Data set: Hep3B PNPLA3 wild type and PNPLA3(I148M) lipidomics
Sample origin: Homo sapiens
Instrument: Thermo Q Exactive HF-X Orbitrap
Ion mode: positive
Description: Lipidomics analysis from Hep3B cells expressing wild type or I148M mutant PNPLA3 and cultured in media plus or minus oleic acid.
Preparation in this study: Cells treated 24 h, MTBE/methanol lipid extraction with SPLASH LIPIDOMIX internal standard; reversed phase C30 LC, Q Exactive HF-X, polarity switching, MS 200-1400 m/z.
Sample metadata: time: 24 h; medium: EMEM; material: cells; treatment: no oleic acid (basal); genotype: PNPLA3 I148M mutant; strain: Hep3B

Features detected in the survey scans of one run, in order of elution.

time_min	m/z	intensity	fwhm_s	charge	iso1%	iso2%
7.45	776.2318	1.4e6	5	1	66	48
7.46	746.6638	2.5e6	16	-	-	-
7.48	729.6501	1.2e6	27	1	49	18
7.49	889.4984	2.8e6	6	1	48	17
7.49	849.5066	7.4e5	6	1	60	21
7.49	352.2454	6.5e5	8	1	27	-
7.51	867.5165	4.6e6	6	1	53	17
7.53	772.5479	6.4e5	11	1	47	-
7.58	606.4491	1.6e6	13	1	37	-
7.60	746.6629	2.9e6	74	-	-	-
7.60	673.5279	2.3e6	12	1	41	-
7.60	311.2578	1.7e6	13	1	20	-
7.60	793.5007	9.6e5	7	1	50	14
7.60	564.4021	9.6e5	7	1	38	-
7.62	810.5274	3.6e6	7	1	51	15
7.62	815.4834	5.6e5	7	1	49	-
7.66	650.4754	2.5e6	16	1	40	10
7.66	814.5588	1.1e6	15	1	52	-
7.71	580.4337	1.2e6	12	1	30	-
7.74	538.3867	1.6e6	6	1	30	-
7.76	860.5435	8.7e5	6	1	59	-
7.87	886.5591	1.4e6	6	1	56	20
7.93	836.5437	2.0e6	8	1	54	-
7.93	337.2736	8.8e5	9	1	22	-
7.93	776.5223	6.0e5	18	-	-	-
8.06	366.3729	1.0e6	8	1	28	-
8.09	778.5128	8.9e5	6	1	44	26
8.14	661.5277	1.4e6	11	1	37	9
8.25	822.5643	1.2e6	14	1	52	-
8.25	780.5543	6.9e5	16	1	54	-
8.25	325.2735	6.5e5	7	1	25	-
8.26	798.5640	3.9e6	19	1	50	-
8.26	824.5421	1.2e6	7	1	51	14
8.29	862.5591	6.6e5	12	1	64	21
8.31	886.5590	2.4e6	6	1	52	16
8.31	387.2895	7.2e5	8	1	34	-
8.34	824.5796	1.2e6	32	1	51	-
8.35	676.4911	3.2e6	44	1	42	10
8.35	852.5536	1.9e6	12	1	57	-
8.41	800.5756	9.5e5	21	1	39	-
8.41	772.5495	8.8e5	22	1	45	-
8.41	665.4947	7.1e5	15	-	-	-
8.43	719.5702	8.1e5	17	1	44	-
8.45	776.5768	8.6e5	21	-	-	-
8.46	687.5433	1.1e6	20	1	37	-
8.48	664.4909	1.5e6	15	-	-	-
8.52	774.5038	1.6e6	13	1	51	-
8.52	522.3918	1.0e6	9	1	30	-
8.52	788.5452	6.1e5	15	1	50	-
8.55	850.2507	8.9e5	5	1	74	80
8.60	679.5747	1.4e6	15	1	50	-
8.60	271.1514	7.3e5	161	-	-	-
8.61	717.5539	3.1e6	9	1	44	-
8.61	429.3726	1.8e6	7	-	-	-
8.61	469.3650	1.4e6	7	1	36	-
8.61	430.3793	1.3e6	8	1	33	-
8.61	448.3907	8.2e5	8	1	27	-
8.64	710.4754	4.8e6	7	1	43	12
8.64	640.5855	7.1e5	23	-	-	-
8.71	352.2456	5.7e5	29	1	28	-
8.72	828.5536	2.7e6	14	1	54	-
8.72	888.5756	6.4e5	8	1	60	16
8.76	313.2734	6.3e6	7	1	19	2
8.76	566.4541	3.9e6	17	1	38	10
8.76	795.5164	3.4e6	6	1	50	15
8.76	817.4981	1.8e6	7	1	57	17
8.76	639.5821	1.3e6	25	-	-	-
8.76	674.6193	8.4e5	25	-	-	-
8.76	290.2688	5.9e5	199	-	-	-
8.78	498.4514	1.2e6	7	1	29	-
8.78	1169.7165	8.5e5	5	1	73	27
8.78	520.4334	7.9e5	8	1	31	-
8.80	657.5925	5.7e6	25	1	47	-
8.81	800.5196	4.7e6	21	1	52	21
8.81	690.5062	3.3e6	42	1	42	-
8.81	758.4728	1.5e6	6	1	49	-
8.81	595.4720	1.3e6	6	1	48	-
8.81	1022.6615	1.2e6	6	1	57	18
8.83	874.5436	1.9e6	5	1	51	28
8.83	597.4875	1.6e6	6	1	40	-
8.83	822.5705	8.2e5	5	1	62	-
8.83	857.5166	5.9e5	6	1	47	-
8.83	786.5067	5.6e5	9	1	60	-
8.86	659.5997	7.1e5	25	1	27	-
8.89	804.5226	6.1e5	9	-	-	-
8.90	854.5690	3.8e6	12	1	60	18
8.90	722.5329	3.0e6	12	-	-	-
8.90	738.5292	2.0e6	9	1	49	-
8.90	865.4958	1.2e6	11	1	44	16
8.90	285.2422	8.9e5	15	1	22	-
8.92	637.6240	1.3e6	25	1	49	-
8.92	859.4823	1.3e6	10	1	47	19
8.92	721.5012	1.1e6	10	1	26	-
8.92	712.5271	9.6e5	12	1	49	-
8.92	860.6092	9.2e5	6	1	49	-
8.92	750.5046	8.7e5	31	-	-	-
8.92	573.4877	7.5e5	6	-	-	-
8.92	724.4891	6.5e5	13	-	-	-
8.93	843.5140	6.4e6	12	1	58	14
8.93	803.5214	2.6e6	11	-	-	-
8.93	750.5635	2.1e6	9	1	45	-
8.93	649.5187	7.2e5	11	1	46	-
8.93	866.5893	6.4e5	11	1	44	-
8.95	623.5026	1.2e6	8	1	46	-
8.95	1659.0846	8.7e5	9	1	96	54
8.95	1496.0661	6.4e5	7	1	84	55
8.96	697.5250	6.3e6	8	1	35	8
8.96	878.5689	2.6e6	8	1	54	18
8.96	900.5587	1.6e6	9	1	71	16
8.96	726.5065	1.1e6	31	-	-	-
8.96	883.5332	5.8e5	6	1	69	-
8.98	712.4902	9.3e5	12	-	-	-
8.98	713.4961	8.3e5	9	-	-	-
8.99	782.4964	3.8e6	7	1	46	13
8.99	530.4541	5.7e5	7	1	40	-
9.02	684.6115	1.1e6	83	-	-	-
9.04	312.2612	8.3e5	16	-	-	-
9.08	769.4988	1.1e6	13	1	57	-
9.10	764.5437	6.0e6	15	1	45	-
9.10	657.5924	4.5e6	22	1	49	-
9.10	747.5167	2.4e6	14	1	40	-
9.10	772.5483	1.1e6	17	1	45	-
9.10	639.5819	1.0e6	18	1	53	-
9.12	311.2577	5.0e6	15	-	-	-
9.12	808.5129	8.7e5	11	1	44	-
9.13	673.3695	1.1e6	12	-	-	-
9.13	683.7034	1.1e6	11	-	-	-
9.13	816.4944	5.8e5	14	-	-	-
9.16	706.4795	6.3e5	6	-	-	-
9.16	684.5154	6.3e5	10	-	-	-
9.16	752.5770	5.9e5	29	-	-	-
9.17	1153.7201	1.5e6	6	1	85	26
9.17	689.4959	6.3e5	10	2	61	-
9.19	716.4632	2.8e6	12	1	38	-
9.19	864.5747	1.6e6	8	1	57	-
9.19	814.5589	1.4e6	13	-	-	-
9.19	1356.0064	1.2e6	9	1	81	44
9.19	740.5212	1.0e6	27	-	-	-
9.19	768.4765	8.8e5	14	-	-	-
9.19	674.6195	8.1e5	15	-	-	-
9.19	365.3050	7.2e5	9	-	-	-
9.19	659.6001	6.9e5	21	-	-	-
9.19	597.4867	6.0e5	9	-	-	-
9.22	1379.0599	6.4e5	7	1	103	-
9.23	637.6239	9.8e5	11	1	53	-
9.23	214.4535	8.7e5	14	-	-	-
9.23	815.5623	8.0e5	12	-	-	-
9.25	758.4728	1.1e6	7	1	51	-
9.25	749.5575	1.1e6	27	-	-	-
9.25	1413.9903	6.6e5	5	1	75	-
9.26	750.5639	2.8e6	12	1	54	-
9.26	800.5792	1.6e6	10	1	40	-
9.26	595.4720	1.2e6	7	1	53	-
9.26	659.5128	9.7e5	14	-	-	-
9.26	836.4632	6.3e5	15	-	-	-
9.26	361.2734	5.9e5	19	-	-	-
9.28	824.5808	1.5e6	12	1	49	-
9.28	788.5176	1.4e6	12	-	-	-
9.29	682.5614	1.2e6	6	-	-	-
9.29	636.4593	8.8e5	9	1	28	-
9.29	1441.0103	7.2e5	5	-	-	-
9.31	826.5350	3.7e6	17	1	51	-
9.31	1382.0226	1.1e6	10	1	72	49
9.31	822.5687	6.3e5	24	-	-	-
9.32	748.5535	2.2e6	31	-	-	-
9.32	700.5707	8.7e5	7	-	-	-
9.35	840.5735	2.9e6	12	1	45	17
9.35	1010.6630	9.1e5	7	1	79	-
9.35	1430.0182	6.9e5	13	-	-	-
9.35	823.5490	6.5e5	11	-	-	-
9.37	742.4777	3.1e6	16	1	46	20
9.37	1408.0370	1.7e6	16	1	75	51
9.37	794.4936	1.2e6	19	-	-	-
9.37	387.2890	1.1e6	15	-	-	-
9.37	727.0065	7.4e5	12	-	-	-
9.38	634.4796	1.2e6	16	-	-	-
9.38	705.5833	9.5e5	19	-	-	-
9.38	715.5116	6.9e5	15	-	-	-
9.41	942.5812	9.9e5	5	-	-	-
9.41	704.6352	8.8e5	22	-	-	-
9.41	710.5303	6.4e5	15	2	127	-
9.43	790.5580	4.0e6	23	1	40	-
9.43	883.5331	3.7e6	5	1	36	19
9.43	784.4881	2.5e6	7	1	47	-
9.43	621.4870	2.3e6	7	1	55	-
9.43	704.4650	2.2e6	10	1	43	-
9.43	699.0856	1.9e6	14	-	-	-
9.43	710.0226	1.8e6	11	-	-	-
9.43	1466.0223	1.6e6	8	1	95	59
9.43	705.4530	1.3e6	20	-	-	-
9.43	905.5153	1.1e6	5	1	57	-
9.43	862.4785	9.8e5	13	-	-	-
9.43	1524.0093	6.9e5	7	-	-	-
9.44	724.4916	2.0e6	8	1	41	-
9.44	812.5232	1.6e6	7	1	69	62
9.44	773.5314	1.5e6	22	1	34	-
9.44	720.5371	9.7e5	11	1	45	-
9.44	816.5740	9.5e5	11	1	71	-
9.46	337.2734	2.6e6	24	1	31	-
9.46	698.5559	1.6e6	9	1	45	-
9.46	874.5576	1.4e6	9	1	45	-
9.46	705.5979	1.3e6	19	-	-	-
9.46	214.4534	1.0e6	9	-	-	-
9.46	700.0779	8.1e5	14	-	-	-
9.46	761.5855	6.0e5	49	-	-	-
9.46	363.2891	5.9e5	18	-	-	-
9.46	1516.0357	5.7e5	5	1	99	-
9.47	880.5849	2.7e6	11	1	53	17
9.47	704.5798	2.6e6	19	-	-	-
9.47	704.6163	1.1e6	21	-	-	-
9.47	650.5198	1.0e6	11	-	-	-
9.47	748.5128	6.9e5	9	1	57	-
9.49	926.5741	3.4e6	8	1	44	20
9.49	792.4917	1.0e6	12	1	63	-
9.49	909.5476	7.8e5	10	1	73	-
9.49	1509.0704	5.6e5	16	-	-	-
9.50	1435.0555	1.4e6	12	-	-	-
9.50	1458.0533	1.2e6	12	1	98	-
9.50	521.4567	1.0e6	9	-	-	-
9.50	760.6339	6.9e5	10	-	-	-
9.50	844.5067	6.7e5	6	-	-	-
9.52	704.4289	7.7e5	9	-	-	-
9.52	680.5459	7.3e5	9	-	-	-
9.53	729.0205	7.8e5	9	-	-	-
9.55	649.5179	2.0e6	9	-	-	-
9.55	1434.0513	1.7e6	12	-	-	-
9.55	770.4970	5.8e5	14	-	-	-
9.58	550.4910	8.3e5	5	-	-	-
9.58	1436.0599	7.4e5	15	-	-	-
9.59	608.4645	2.9e6	14	1	34	-
9.59	677.5590	2.6e6	12	1	49	13
9.59	1485.0705	8.5e5	15	-	-	-
9.59	752.5810	6.5e5	7	-	-	-
9.59	730.6577	5.8e5	10	-	-	-
9.61	566.4182	4.1e6	8	1	33	10
9.61	623.5026	2.0e6	8	-	-	-
9.61	830.4992	1.5e6	7	1	53	-
9.61	700.5262	1.0e6	12	-	-	-
9.62	571.4725	1.2e6	6	1	57	-
9.62	734.4734	1.1e6	7	1	36	-
9.64	1484.0668	9.1e5	20	-	-	-
9.65	1442.0195	8.9e5	15	1	82	-
9.65	701.4962	6.4e5	12	-	-	-
9.67	742.5379	3.9e6	41	1	45	-
9.67	774.5723	1.6e6	23	-	-	-
9.67	547.4714	1.6e6	9	1	44	-
9.67	818.5075	1.5e6	13	1	67	-
9.67	780.4691	1.1e6	15	-	-	-
9.67	1510.0867	1.1e6	10	1	95	37
9.67	736.5472	7.4e5	23	1	75	-
9.67	753.0207	6.4e5	14	-	-	-
9.67	857.5135	6.0e5	8	-	-	-
9.68	852.5566	2.3e6	10	1	63	-
9.68	1460.0665	1.0e6	23	1	101	41
9.68	814.5606	9.4e5	5	1	51	-
9.68	710.4738	7.7e5	6	-	-	-
9.68	870.5218	6.3e5	10	-	-	-
9.68	888.4960	6.2e5	14	-	-	-
9.70	736.3456	1.3e6	26	-	-	-
9.70	760.5818	9.0e5	147	-	-	-
9.70	784.5667	7.9e5	17	-	-	-
9.70	856.5111	5.6e5	6	-	-	-
9.71	768.4933	2.8e6	18	1	42	-
9.71	730.6146	2.3e6	26	1	50	-
9.71	730.4771	2.2e6	22	1	39	-
9.71	820.5087	9.6e5	16	-	-	-
9.71	214.4571	9.6e5	17	-	-	-
9.71	708.5544	9.2e5	13	-	-	-
9.71	730.4181	6.4e5	11	-	-	-
9.73	580.4703	5.7e5	19	-	-	-
9.74	717.5262	1.9e6	22	-	-	-
9.74	724.7981	1.4e6	22	-	-	-
9.74	766.5951	1.2e6	17	1	49	-
9.74	778.5638	1.1e6	6	-	-	-
9.74	774.2178	7.6e5	13	-	-	-
9.74	786.9674	7.0e5	15	-	-	-
9.74	897.4811	6.6e5	7	-	-	-
9.74	726.5411	6.3e5	16	-	-	-
9.74	369.3514	5.8e5	13	-	-	-
9.76	881.5152	3.3e6	6	1	56	19
9.76	730.5976	1.8e6	26	1	42	-
9.76	798.5627	1.8e6	10	1	47	-
9.76	812.5442	1.4e6	7	1	54	-
9.76	780.6187	8.2e5	12	-	-	-
9.76	775.5768	8.0e5	27	-	-	-
9.76	1589.0647	8.0e5	7	1	111	-
9.76	737.3588	7.3e5	17	-	-	-
9.76	725.7918	6.6e5	25	-	-	-
9.76	684.2981	6.4e5	9	-	-	-
9.76	694.8815	6.2e5	7	-	-	-
9.77	750.5637	4.0e6	8	1	39	11
9.77	1040.6734	2.3e6	8	1	62	-
9.77	721.5855	7.9e5	12	1	65	-
9.77	796.5132	6.3e5	12	-	-	-
9.79	1227.7569	4.9e6	8	1	82	34
9.79	788.5223	4.6e6	10	1	59	-
9.79	523.4723	2.4e6	7	-	-	-
9.79	1249.7392	2.3e6	8	1	86	27
9.79	1468.0377	2.0e6	8	1	71	39
9.79	1597.0345	1.9e6	7	1	103	52
9.79	1476.0055	1.5e6	5	1	98	49
9.79	524.4758	1.3e6	6	-	-	-
9.79	712.5133	9.6e5	4	1	62	-
9.79	761.5334	9.0e5	13	-	-	-
9.79	850.5974	6.6e5	10	-	-	-
9.80	597.4878	6.1e6	7	1	43	-
9.80	1244.7828	2.6e6	6	1	72	29
9.80	325.2735	1.6e6	16	-	-	-
9.80	1518.0517	8.4e5	11	1	135	70
9.80	1427.0579	7.3e5	5	-	-	-
9.82	760.4871	3.3e6	9	1	46	-
9.82	816.5739	1.3e6	21	-	-	-
9.82	826.5948	1.2e6	21	-	-	-
9.82	363.2890	9.6e5	12	-	-	-
9.82	770.5308	5.7e5	10	-	-	-
9.83	711.5407	5.9e6	13	1	37	-
9.83	1623.0490	1.7e6	5	1	111	41
9.85	840.5739	4.0e6	12	1	54	18
9.85	387.2890	1.7e6	12	1	28	-
9.85	823.5494	9.7e5	10	-	-	-
9.85	1494.0513	6.0e5	6	1	88	-
9.85	859.5919	5.7e5	7	-	-	-
9.86	817.5771	7.3e5	19	-	-	-
9.86	1787.1200	6.0e5	8	1	110	60
9.86	1615.0792	5.6e5	8	1	108	-
9.88	907.5308	3.3e6	9	1	59	17
9.88	888.5573	5.8e5	9	-	-	-
9.89	858.5913	1.7e6	18	-	-	-
9.89	838.5581	1.6e6	7	1	43	-
9.89	649.5181	1.4e6	12	1	51	-
9.89	736.5544	6.0e5	9	-	-	-
9.91	764.5203	6.5e6	7	1	54	-
9.91	878.6218	9.2e5	13	-	-	-
9.91	697.4851	7.5e5	9	-	-	-
9.91	923.4975	7.4e5	6	1	55	-
9.91	795.5134	6.7e5	17	-	-	-
9.92	928.5921	1.0e6	8	1	57	-
9.92	651.5341	8.1e5	8	-	-	-
9.92	536.5039	6.0e5	14	-	-	-
9.94	800.5898	1.1e6	11	-	-	-
9.94	756.6168	7.9e5	8	-	-	-
9.94	880.5850	6.6e5	12	1	64	-
9.95	814.5368	1.3e6	9	1	68	-
9.97	722.5334	1.5e6	12	1	56	-
9.97	794.5079	1.1e6	14	-	-	-
9.97	762.5625	5.7e5	7	-	-	-
9.98	738.5306	6.4e6	6	1	47	-
9.98	721.5017	2.8e6	8	1	38	20
9.98	719.5711	2.5e6	7	1	60	-
9.98	806.4953	1.7e6	9	1	54	-
9.98	743.4832	1.4e6	6	1	54	-
9.98	720.4945	8.7e5	7	-	-	-
9.98	282.2789	6.1e5	9	-	-	-
9.98	801.5934	5.9e5	10	-	-	-
10.01	573.4880	1.6e6	7	-	-	-
10.01	702.5353	1.1e6	64	1	52	-
10.01	708.5359	7.7e5	5	-	-	-
10.03	764.5483	2.8e6	6	1	48	-
10.03	795.5627	6.1e5	13	-	-	-
10.04	577.5102	8.3e5	11	-	-	-
10.04	1501.0421	6.4e5	6	-	-	-
10.06	601.5164	1.2e6	10	-	-	-
10.06	786.5593	8.9e5	12	-	-	-
10.06	730.5769	7.8e5	3	-	-	-
10.06	731.5805	6.9e5	27	-	-	-
10.07	818.5084	5.2e6	12	1	55	-
10.07	824.5918	2.6e6	14	1	68	-
10.07	715.5736	2.4e6	13	1	44	-
10.07	1495.0550	2.0e6	5	1	43	-
10.07	1538.1056	1.4e6	12	-	-	-
10.07	722.5702	1.3e6	19	-	-	-
10.07	686.5569	1.2e6	12	-	-	-
10.07	302.7920	8.2e5	7	-	-	-
10.07	571.4612	7.2e5	26	-	-	-
10.07	1514.0430	7.1e5	11	-	-	-
10.07	861.5475	6.4e5	6	-	-	-
10.09	1582.0825	2.8e6	8	1	108	-
10.09	747.5180	2.1e6	13	-	-	-
10.09	1527.0601	1.5e6	7	1	78	-
10.09	1530.0603	1.2e6	8	-	-	-
10.09	1484.0688	1.1e6	6	1	98	71
10.09	832.5104	8.1e5	9	-	-	-
10.10	774.2213	6.8e6	12	-	-	-
10.10	786.9642	6.7e6	9	-	-	-
10.10	787.9782	3.1e6	9	-	-	-
10.10	1536.1008	2.4e6	13	-	-	-
10.10	1472.0680	2.1e6	8	1	70	54
10.10	1192.3090	1.9e6	8	2	112	-
10.10	1590.0741	1.2e6	7	1	104	-
10.10	1189.8000	1.1e6	6	-	-	-
10.10	788.9992	1.0e6	18	-	-	-
10.10	799.5284	9.8e5	8	2	108	-
10.10	1181.3187	9.2e5	5	2	171	-
10.10	1532.0668	8.7e5	5	-	-	-
10.10	776.2013	8.5e5	13	-	-	-
10.10	1571.5917	7.5e5	6	2	144	-
10.10	802.5013	6.4e5	16	-	-	-
10.12	1510.0836	2.2e6	13	1	84	-
10.12	788.5450	1.9e6	7	1	65	-
10.12	1552.0665	1.8e6	3	-	-	-
